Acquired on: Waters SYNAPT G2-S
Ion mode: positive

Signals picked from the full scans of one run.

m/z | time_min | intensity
685.547 | 13.51 | 3.1e2
383.306 | 13.51 | 2.7e2
834.608 | 13.51 | 2.6e2
551.502 | 13.51 | 4.1e2
187.145 | 13.51 | 3.7e2
910.711 | 13.51 | 3.6e2
513.419 | 13.51 | 3.5e2
519.406 | 13.51 | 3.5e2
633.508 | 13.51 | 3.2e2
688.519 | 13.51 | 2.6e2
942.713 | 13.51 | 2.5e2
768.664 | 13.52 | 4.6e2
783.576 | 13.52 | 4.4e2
883.692 | 13.52 | 4.0e2
663.461 | 13.52 | 3.8e2
946.714 | 13.52 | 3.7e2
931.750 | 13.52 | 3.6e2
775.591 | 13.52 | 2.9e2
967.711 | 13.52 | 4.9e2
617.511 | 13.52 | 3.8e2
834.521 | 13.52 | 3.6e2
889.560 | 13.52 | 3.5e2
762.597 | 13.52 | 3.4e2
923.696 | 13.52 | 3.0e2
672.527 | 13.52 | 3.0e2
640.589 | 13.52 | 2.8e2
773.605 | 13.52 | 2.8e2
329.313 | 13.52 | 2.4e2
925.719 | 13.53 | 3.8e2
339.290 | 13.53 | 3.5e2
554.465 | 13.53 | 3.5e2
841.572 | 13.53 | 3.3e2
642.516 | 13.53 | 2.8e2
799.611 | 13.53 | 2.4e2
297.241 | 13.53 | 5.0e2
815.600 | 13.53 | 3.8e2
889.569 | 13.53 | 3.7e2
584.472 | 13.53 | 3.3e2
139.123 | 13.53 | 2.9e2
901.693 | 13.53 | 2.7e2
469.392 | 13.53 | 2.7e2
599.508 | 13.53 | 2.6e2
455.346 | 13.53 | 2.6e2
605.479 | 13.54 | 3.7e2
628.502 | 13.54 | 2.9e2
241.235 | 13.54 | 2.9e2
948.802 | 13.54 | 2.8e2
355.285 | 13.54 | 2.7e2
575.508 | 13.55 | 5.2e2
812.536 | 13.55 | 4.2e2
493.398 | 13.55 | 2.8e2
338.342 | 13.55 | 5.1e2
600.472 | 13.55 | 4.9e2
279.232 | 13.55 | 4.7e2
926.716 | 13.55 | 3.9e2
787.611 | 13.55 | 3.9e2
795.690 | 13.55 | 3.5e2
601.516 | 13.55 | 3.2e2
778.650 | 13.55 | 3.1e2
377.325 | 13.55 | 3.0e2
951.705 | 13.55 | 2.8e2
664.458 | 13.55 | 2.6e2
999.709 | 13.55 | 2.5e2
957.681 | 13.55 | 2.4e2
937.746 | 13.58 | 5.1e2
946.729 | 13.58 | 5.1e2
171.149 | 13.58 | 4.8e2
614.492 | 13.58 | 4.7e2
798.630 | 13.58 | 4.4e2
510.436 | 13.58 | 3.2e2
946.784 | 13.58 | 3.1e2
140.003 | 13.58 | 2.5e2
752.641 | 13.58 | 2.5e2
799.557 | 13.58 | 4.7e2
789.608 | 13.58 | 3.8e2
949.715 | 13.58 | 3.6e2
413.265 | 13.58 | 3.1e2
961.761 | 13.58 | 2.5e2
661.467 | 13.58 | 2.4e2
827.605 | 13.58 | 2.3e2
581.543 | 13.59 | 4.7e2
819.642 | 13.59 | 4.3e2
955.705 | 13.59 | 4.3e2
746.557 | 13.59 | 4.2e2
869.723 | 13.59 | 4.1e2
790.593 | 13.59 | 2.7e2
598.490 | 13.60 | 4.0e2
421.352 | 13.60 | 3.8e2
903.728 | 13.60 | 3.6e2
616.498 | 13.60 | 3.4e2
617.519 | 13.60 | 3.3e2
424.367 | 13.60 | 3.0e2
884.702 | 13.60 | 3.0e2
813.624 | 13.60 | 2.8e2
494.395 | 13.60 | 2.7e2
913.748 | 13.60 | 5.1e2
642.521 | 13.60 | 3.6e2
527.432 | 13.60 | 3.5e2
813.582 | 13.60 | 2.7e2
632.630 | 13.60 | 2.7e2
973.707 | 13.60 | 2.6e2
788.579 | 13.60 | 2.4e2
1132.784 | 13.60 | 4.9e2
607.549 | 13.60 | 4.4e2
943.723 | 13.60 | 4.0e2
403.320 | 13.60 | 3.8e2
957.733 | 13.60 | 2.9e2
601.524 | 13.60 | 2.7e2
730.567 | 13.61 | 5.0e2
325.215 | 13.61 | 3.7e2
936.741 | 13.61 | 3.6e2
768.665 | 13.61 | 3.6e2
764.641 | 13.61 | 3.6e2
981.699 | 13.61 | 2.4e2
859.695 | 13.61 | 2.4e2
953.743 | 13.61 | 5.4e2
622.792 | 13.61 | 5.2e2
385.292 | 13.61 | 4.6e2
640.621 | 13.61 | 4.4e2
631.493 | 13.61 | 3.7e2
983.715 | 13.61 | 3.5e2
931.751 | 13.61 | 3.3e2
438.377 | 13.61 | 2.5e2
657.577 | 13.62 | 4.6e2
743.938 | 13.62 | 4.1e2
605.478 | 13.62 | 3.6e2
827.636 | 13.62 | 3.3e2
907.689 | 13.62 | 2.8e2
400.379 | 13.62 | 4.7e2
333.336 | 13.62 | 4.4e2
901.706 | 13.62 | 3.8e2
627.538 | 13.62 | 3.6e2
372.348 | 13.62 | 3.4e2
935.738 | 13.62 | 3.1e2
523.473 | 13.62 | 3.0e2
341.306 | 13.62 | 2.9e2
327.234 | 13.63 | 3.6e2
968.724 | 13.63 | 2.8e2
698.595 | 13.63 | 2.4e2
909.540 | 13.63 | 4.3e2
769.597 | 13.63 | 4.2e2
817.574 | 13.63 | 4.2e2
780.673 | 13.63 | 3.3e2
556.440 | 13.63 | 3.2e2
329.318 | 13.63 | 2.9e2
902.697 | 13.63 | 2.7e2
319.285 | 13.64 | 4.6e2
788.608 | 13.64 | 3.3e2
239.148 | 13.64 | 2.3e2
937.754 | 13.65 | 5.3e2
491.373 | 13.65 | 4.0e2
686.560 | 13.65 | 3.0e2
773.592 | 13.65 | 2.8e2
615.492 | 13.65 | 5.6e2
984.725 | 13.65 | 3.6e2
965.710 | 13.65 | 3.0e2
601.516 | 13.65 | 2.7e2
802.603 | 13.65 | 2.6e2
888.733 | 13.65 | 2.4e2
311.258 | 13.65 | 5.2e2
313.179 | 13.65 | 5.1e2
942.715 | 13.65 | 4.9e2
474.402 | 13.65 | 4.5e2
399.327 | 13.65 | 4.4e2
631.578 | 13.65 | 4.0e2
405.357 | 13.65 | 2.8e2
167.034 | 13.65 | 2.5e2
761.577 | 13.65 | 2.4e2
888.555 | 13.66 | 4.9e2
1157.802 | 13.66 | 4.4e2
204.087 | 13.66 | 4.0e2
943.764 | 13.66 | 3.4e2
383.309 | 13.66 | 3.4e2
118.066 | 13.66 | 3.3e2
903.528 | 13.66 | 3.1e2
495.394 | 13.66 | 2.7e2
79.055 | 13.66 | 2.4e2
657.576 | 13.66 | 4.6e2
118.042 | 13.66 | 4.3e2
313.274 | 13.66 | 4.2e2
361.362 | 13.66 | 3.8e2
195.123 | 13.66 | 3.7e2
840.639 | 13.66 | 2.6e2
667.645 | 13.66 | 2.3e2
943.720 | 13.67 | 5.2e2
617.514 | 13.67 | 5.0e2
551.504 | 13.67 | 4.9e2
913.737 | 13.67 | 4.4e2
841.620 | 13.67 | 3.4e2
861.552 | 13.67 | 3.4e2
659.519 | 13.67 | 3.2e2
943.703 | 13.68 | 4.8e2
923.687 | 13.68 | 4.2e2
842.587 | 13.68 | 3.3e2
778.650 | 13.68 | 2.4e2
333.336 | 13.68 | 3.7e2
887.735 | 13.68 | 3.1e2
976.724 | 13.68 | 2.4e2
703.551 | 13.68 | 4.5e2
746.562 | 13.68 | 4.3e2
